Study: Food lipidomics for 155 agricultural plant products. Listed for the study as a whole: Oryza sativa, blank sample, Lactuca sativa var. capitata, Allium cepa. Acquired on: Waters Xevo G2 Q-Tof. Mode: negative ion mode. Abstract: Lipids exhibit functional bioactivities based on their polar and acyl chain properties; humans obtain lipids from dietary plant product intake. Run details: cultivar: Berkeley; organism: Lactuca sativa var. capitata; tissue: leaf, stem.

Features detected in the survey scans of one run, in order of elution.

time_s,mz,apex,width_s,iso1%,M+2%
175,832.4999,3.2e2,3,-,-
175,806.5085,3.7e2,2,-,-
175,162.8370,2.6e2,2,-,-
175,775.4838,6.4e2,2,-,-
175,837.5135,5.4e2,1,-,-
175,862.5494,2.6e2,4,-,-
175,681.4535,1.9e2,2,-,-
176,997.5728,5.8e2,3,-,-
176,341.2653,5.5e2,2,-,-
176,144.8835,2.0e2,6,-,-
176,320.7207,3.5e2,2,-,-
176,887.4810,3.4e2,2,-,-
176,106.0426,2.2e2,3,-,-
176,142.8823,1.9e2,3,-,-
176,858.5292,5.1e2,1,-,-
176,757.4584,4.4e2,2,-,-
176,669.4602,2.1e2,4,-,-
176,903.4940,5.8e2,2,-,-
176,850.5269,4.3e2,2,-,-
176,844.5006,3.3e2,2,-,-
176,645.4169,3.2e2,2,-,-
176,904.4668,3.0e2,2,-,-
176,998.5708,3.0e2,2,-,-
176,672.4599,2.4e2,2,-,-
176,527.2868,1.9e2,2,-,-
177,788.4924,5.0e2,3,-,-
177,869.5065,4.7e2,1,-,-
177,809.4514,2.9e2,3,31,-
177,919.4859,2.3e2,2,-,-
177,872.5218,2.1e2,3,-,-
177,823.4755,5.5e2,2,-,-
177,201.8040,2.0e2,4,-,-
177,895.5246,1.9e2,2,-,-
177,513.3130,3.9e2,2,-,-
177,763.4890,1.5e2,2,-,-
177,865.5249,3.6e2,2,-,-
177,928.5994,1.6e2,4,-,-
178,823.4854,4.7e2,1,-,-
178,857.5238,4.2e2,2,-,-
178,875.5327,2.4e2,2,-,-
